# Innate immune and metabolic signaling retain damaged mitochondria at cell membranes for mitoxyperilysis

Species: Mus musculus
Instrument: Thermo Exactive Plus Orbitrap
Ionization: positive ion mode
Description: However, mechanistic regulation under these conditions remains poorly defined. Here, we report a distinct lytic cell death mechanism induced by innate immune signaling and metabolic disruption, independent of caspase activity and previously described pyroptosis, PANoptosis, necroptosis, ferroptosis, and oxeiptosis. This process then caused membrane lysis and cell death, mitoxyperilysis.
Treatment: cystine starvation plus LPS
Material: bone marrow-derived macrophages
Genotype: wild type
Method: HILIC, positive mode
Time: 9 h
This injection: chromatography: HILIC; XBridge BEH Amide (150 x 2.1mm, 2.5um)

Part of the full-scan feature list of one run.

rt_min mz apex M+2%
15.18 223.9944 1.0e6 -
15.18 391.0520 1.0e6 -
15.18 115.0752 9.4e5 -
15.18 165.0211 9.3e5 -
15.18 448.0493 8.8e5 -
15.18 265.0205 8.5e5 -
15.18 225.9930 8.4e5 -
15.18 189.0574 8.3e5 -
15.18 267.0196 8.0e5 -
15.18 115.0864 7.5e5 -
15.18 120.0110 5.8e5 -
15.18 719.0548 5.8e5 -
15.18 147.0105 5.7e5 -
15.18 80.0493 5.3e5 -
15.18 499.0556 5.2e5 -
15.18 295.9292 4.9e5 -
15.18 227.9902 4.9e5 -
15.18 344.0400 4.5e5 -
15.18 389.0550 4.4e5 -
15.18 225.9948 4.3e5 -
15.18 395.0462 4.1e5 -
15.18 245.0760 3.9e5 -
15.18 116.0704 3.9e5 -
15.18 73.0647 3.8e5 -
15.18 114.0911 3.7e5 -
15.18 337.1412 3.6e5 -
15.18 127.0387 3.5e5 -
15.18 162.0757 3.4e5 -
15.18 180.0862 3.4e5 -
15.18 501.0526 3.2e5 -
15.18 97.0646 3.0e5 -
15.18 113.1071 3.0e5 -
15.18 145.0493 2.9e5 -
15.18 88.0634 2.9e5 -
15.18 70.0651 2.7e5 -
15.18 300.1906 2.5e5 -
15.18 230.0459 2.4e5 -
15.18 298.0957 2.4e5 -
15.18 707.0724 2.1e5 -
15.18 128.0525 2.0e5 -
